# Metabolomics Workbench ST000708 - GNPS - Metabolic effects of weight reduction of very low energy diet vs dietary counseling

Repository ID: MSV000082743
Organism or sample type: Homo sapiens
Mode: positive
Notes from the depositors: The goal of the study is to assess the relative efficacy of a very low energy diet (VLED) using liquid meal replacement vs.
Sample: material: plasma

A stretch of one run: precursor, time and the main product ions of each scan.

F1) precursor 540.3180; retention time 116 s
540.3186 999
104.1081 128
532.3298 56
162.9531 46

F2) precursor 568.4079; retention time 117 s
510.3544 999
568.4054 122
184.0725 108
492.3453 67

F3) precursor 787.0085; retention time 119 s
532.3378 999
473.2655 298
787.0148 180
533.3281 80
617.1731 70
104.1087 45
616.1876 30
727.2892 27
758.8544 22
645.2893 20

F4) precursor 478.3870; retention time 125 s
478.3883 999
88.1140 288
355.0632 40
147.0721 39
281.0526 27
357.9918 25
460.1811 23
395.2392 21
266.1741 18
461.2005 17
355.2637 15
415.3043 11
266.9899 9
237.8636 8
235.9303 8
85.0297 7

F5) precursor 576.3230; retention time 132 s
576.3246 999
88.1133 196
531.2795 175
456.1629 92
412.1746 91
119.0844 65
411.1739 57
453.1851 31
263.1308 31
454.1937 29
397.1973 20
535.1884 18
474.1745 17
516.2025 14
453.1983 13
516.2296 12
433.1612 11
133.0663 11
559.3837 10
133.0832 8
102.1256 6
562.8210 6
559.3453 6
475.2932 5
455.1715 5

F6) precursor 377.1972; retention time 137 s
377.1979 999
256.9645 742
295.1913 145
214.9456 37
317.0284 29
98.9757 25
336.2141 22
317.1909 21

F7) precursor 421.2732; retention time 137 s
361.2214 999
256.9957 444
326.0491 175
279.2147 138
321.1537 135
380.1617 84
338.1578 79
361.2529 75
301.2227 75
301.0023 75
377.2242 63
338.1903 60
421.2780 44
377.2420 42
338.9681 40
295.2001 37
379.2170 21

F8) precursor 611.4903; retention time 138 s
295.1934 999
551.4405 734
295.2203 29
453.1885 27
217.1217 25
355.0672 24

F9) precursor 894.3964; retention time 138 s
894.3983 999
638.1573 843
594.1667 112
521.1372 60
656.1682 38

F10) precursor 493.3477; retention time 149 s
484.8361 999
493.3447 860
476.3151 514
420.2366 154
364.1751 149
406.2433 134
389.1518 85
124.9973 81
485.3246 80
476.2901 72
89.0601 68
363.1685 61
308.1204 51
251.0452 50
459.2579 50
419.2323 47
477.2028 47
185.1843 43
85.1032 43
433.1843 36
221.1425 34
273.2460 33
151.0176 32
336.1604 32
433.1460 30
433.1642 30
412.1204 29
71.0871 29

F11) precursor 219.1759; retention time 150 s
98.9760 999
159.0321 340
219.1737 242
158.9956 158
54.9883 71
203.1418 61
71.9531 28

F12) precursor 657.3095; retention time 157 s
640.3124 999
584.2495 308
638.3095 135
637.3034 124
616.1721 118
583.2483 96
528.1859 60
581.2427 50
582.2487 48
639.3082 45
655.3290 26
527.1809 23

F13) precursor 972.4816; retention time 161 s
637.3016 999
654.3288 271
972.4769 173
581.2365 167
638.3055 105
655.3348 31
525.1795 24

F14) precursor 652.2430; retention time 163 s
637.3132 999
557.1475 415
643.2847 335
529.8212 304
592.1655 214
635.3835 111

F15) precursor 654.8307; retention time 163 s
638.3080 999
637.3040 664
582.2444 335
581.2411 334
525.1787 100
526.1830 63
337.0229 33
393.0854 30

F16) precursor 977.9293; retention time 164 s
659.2903 999
660.3007 360
977.9167 295
660.2749 136
659.2485 21
638.3167 21

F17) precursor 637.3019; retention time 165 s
637.3039 999
581.2411 565
525.1781 190
337.0236 56
393.0853 54
469.1170 31

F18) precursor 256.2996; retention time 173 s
256.2995 999
239.1376 123
163.0744 116
154.9763 80
113.9497 52
127.0859 45
105.0339 38
214.1525 24
57.0725 18
197.0926 16
196.0034 14
59.0521 13
195.9580 11
85.0408 11
84.0815 10
133.0878 9
71.0872 9
113.9888 8
214.1087 7
154.0941 7
238.1665 7
221.1860 6
221.1166 6
77.0390 6
196.1014 6
155.0451 6
89.0606 6
173.0944 5

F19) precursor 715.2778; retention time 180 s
616.1761 999
655.1241 409
715.2767 134
614.1793 57
557.1593 33
673.1310 25
611.1365 22

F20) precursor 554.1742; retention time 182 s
371.1002 999
355.0692 741
223.0624 283
281.0512 260
554.1758 250
266.9979 234
207.0322 119
537.1495 84
297.0826 54
519.1314 45
341.0148 41
445.1194 31
73.0491 23
537.4302 21

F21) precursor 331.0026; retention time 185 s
98.9851 999
331.0011 904
176.9896 408
252.9953 390
149.0229 308
314.1460 302
174.9903 180
91.0533 175
254.9933 158
150.0255 154
92.0581 121
206.0870 59
80.9741 55
100.9898 34

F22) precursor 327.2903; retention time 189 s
327.2887 999
98.9847 240
174.9917 162
250.9989 119
271.2566 32
215.0269 26
57.0726 25
251.0458 23
153.0700 19
228.0948 18
71.0867 17
152.0586 15
253.2559 14
233.0378 13
80.9743 13
168.0573 11
95.0853 10
85.1028 10
310.2350 10
229.1051 9
109.1022 9
77.0418 8
123.1141 7
197.1232 6
88.1119 6
100.1125 6
251.0314 6
57.0359 5

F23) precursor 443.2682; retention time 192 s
323.2246 999
443.2672 458
309.2093 444
383.2468 288

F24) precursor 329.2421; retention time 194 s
329.2432 999
98.9844 481
174.9902 223
252.9973 164
250.9973 150
176.9868 80
312.1631 24
102.0190 18
176.9973 18
80.9746 12

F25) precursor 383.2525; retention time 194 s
323.2245 999
383.2510 296

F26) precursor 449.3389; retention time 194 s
367.2809 999
389.2592 982
449.3414 287
59.0631 103
59.0715 79
315.2215 48
315.2365 48
104.9877 42

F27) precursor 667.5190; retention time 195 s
667.5153 999
323.2250 305
607.4992 251
309.2096 245
383.2505 37
383.2366 9

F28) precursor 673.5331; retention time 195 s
329.2433 999
673.5317 775
613.4991 245
367.2828 244
389.2574 83
328.1914 25
315.2202 20

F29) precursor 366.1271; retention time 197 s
279.0957 999
88.1133 714
306.1547 571
366.1289 520
223.1071 244
139.0179 64

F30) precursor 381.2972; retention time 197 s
381.2995 999
323.2281 144
172.9438 74
214.9886 62
260.9582 32
280.1306 24
280.0963 14
156.9494 11
95.0859 8

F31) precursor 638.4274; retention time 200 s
638.4252 999
59.0621 177
578.1852 49
582.2772 34
354.1961 20
526.2234 19
353.1898 18
165.0309 13
525.2145 12
636.3847 9
636.3629 7
582.2394 7
636.3206 6
581.2755 5
578.1602 5
297.1229 5

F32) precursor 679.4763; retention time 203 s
619.1832 999
679.4738 310
618.1833 253
558.1537 32
617.1757 31
617.2000 20

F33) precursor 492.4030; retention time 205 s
102.1281 999
492.4016 625
475.2956 433
363.1685 263
419.2358 207
307.1104 136
251.0455 107
149.0236 88
100.1130 73
411.0918 52
60.0846 39
391.2930 30
101.1116 25
251.0634 21

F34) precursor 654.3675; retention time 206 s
637.3384 999
654.3649 169
581.2776 113
353.1859 51
525.2186 26

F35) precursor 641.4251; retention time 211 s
219.1721 999
641.4213 511
219.1942 142
537.1799 66
413.2672 58
624.3766 53
203.1392 40
251.1897 34

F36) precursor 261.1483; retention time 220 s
98.9754 999
159.0328 305
160.0346 257
140.0012 240
141.0034 212
99.9804 199
201.0621 138
158.9960 126
141.0412 101
159.9994 95
200.9691 81
201.0139 81
200.0609 75
140.9674 65
54.9868 45
159.9653 36
150.0642 35
99.0133 34
139.0017 34
220.0819 33
220.0597 30
220.0979 30
96.9948 28
201.0979 26
226.2053 24
220.1246 24
140.0387 24
159.9007 23

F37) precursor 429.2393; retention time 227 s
429.2409 999
281.0088 31
322.9529 25
281.0265 23
59.0606 18
368.9755 18
220.8748 14
325.0055 8
308.9446 8

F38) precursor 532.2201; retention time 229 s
532.2217 999
417.1560 740
147.0223 101
361.1007 87
497.3633 51
147.1178 50
515.3676 40
365.8872 29
228.9992 24
57.0713 24
129.0037 23
210.9882 22
471.9085 22
401.1120 20
472.0114 19
159.0203 19
165.0258 19
305.0263 18

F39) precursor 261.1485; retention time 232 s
98.9765 999
99.9781 447
160.0365 427
159.0341 315
140.9967 296
201.0155 250
160.0027 223
158.9952 148
139.9961 139
140.0087 139
226.1511 132
201.0556 125
159.9911 111
244.1167 92

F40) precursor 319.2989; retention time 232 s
319.2964 999
236.1318 191
81.0693 112

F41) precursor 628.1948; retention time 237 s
371.1006 999
355.0696 922
628.1919 649
445.1181 273
223.0628 236
266.9981 233
281.0518 215
341.0167 188
429.0875 172
297.0797 80
593.1574 79
207.0317 73
611.1631 44
241.0732 26
389.1159 24

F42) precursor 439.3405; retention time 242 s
439.3363 999
333.3161 562
351.3225 497
361.3163 299
318.9995 169
421.3349 111
377.3515 105
127.0769 91
285.1624 91
277.2737 90
137.1356 79
214.9594 72
317.3159 72
123.1201 70
111.1146 57
379.3364 53
335.3319 49
315.2946 48
127.0682 46
71.0898 45
123.1280 45
379.3227 44
214.9434 40
193.1957 37
421.3073 28
395.3482 27
165.1622 17
163.1513 17

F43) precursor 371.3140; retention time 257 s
371.3185 999
129.0546 653
111.0456 361
147.0644 248
241.1808 245
259.1924 201
101.0604 172
355.0682 73
59.0621 63
354.3072 59
311.1800 55
71.0893 46
204.9711 45
83.0527 43
266.9950 38
57.0709 37
100.0383 23
55.0564 23
59.0653 22
354.3391 22
354.2076 15
354.2634 15
310.9543 14
73.0493 13

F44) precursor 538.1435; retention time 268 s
281.0504 999
223.0636 971
207.0310 567
538.1458 478
521.1186 407
299.0598 150
297.0813 99
265.0205 48
503.1065 44
415.0360 43
326.9651 28
191.0020 24
283.0484 22

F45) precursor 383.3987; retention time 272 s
383.3983 999
338.3434 272
261.0662 37
366.3439 33
163.1496 22
157.0984 21
121.0954 19
95.0837 17
57.0726 13
107.0857 12

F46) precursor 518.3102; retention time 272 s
360.3210 999
518.3109 978
458.2943 318
180.9763 175
390.0619 48
345.3564 30

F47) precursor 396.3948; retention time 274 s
59.0634 999
396.3932 695
338.3453 322
303.3043 62
321.3160 35
379.3545 23

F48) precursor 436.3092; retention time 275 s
376.2895 999
391.2842 609
149.0233 558
374.2719 111
279.1653 100
167.0320 86
418.3403 61
261.1449 55
394.3014 43
419.3209 42
113.1334 37
71.0913 35
98.9766 31
271.9780 24
167.0424 23
419.2984 20
57.0693 20

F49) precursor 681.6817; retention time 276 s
344.3492 999
622.1823 289
681.6797 280
664.4636 96
664.4303 87
608.3942 48

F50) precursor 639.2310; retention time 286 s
622.3118 999
510.1880 283
566.2501 268
509.1842 119
454.1252 75
336.1800 50
565.2465 49
453.1216 47
223.0510 43
279.1138 39
335.1765 39
621.3079 37
280.1174 32
272.2087 30
271.2048 24
224.0542 22

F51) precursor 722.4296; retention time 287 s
722.4261 999
621.3101 666
102.1286 216
509.1859 50
565.2475 37
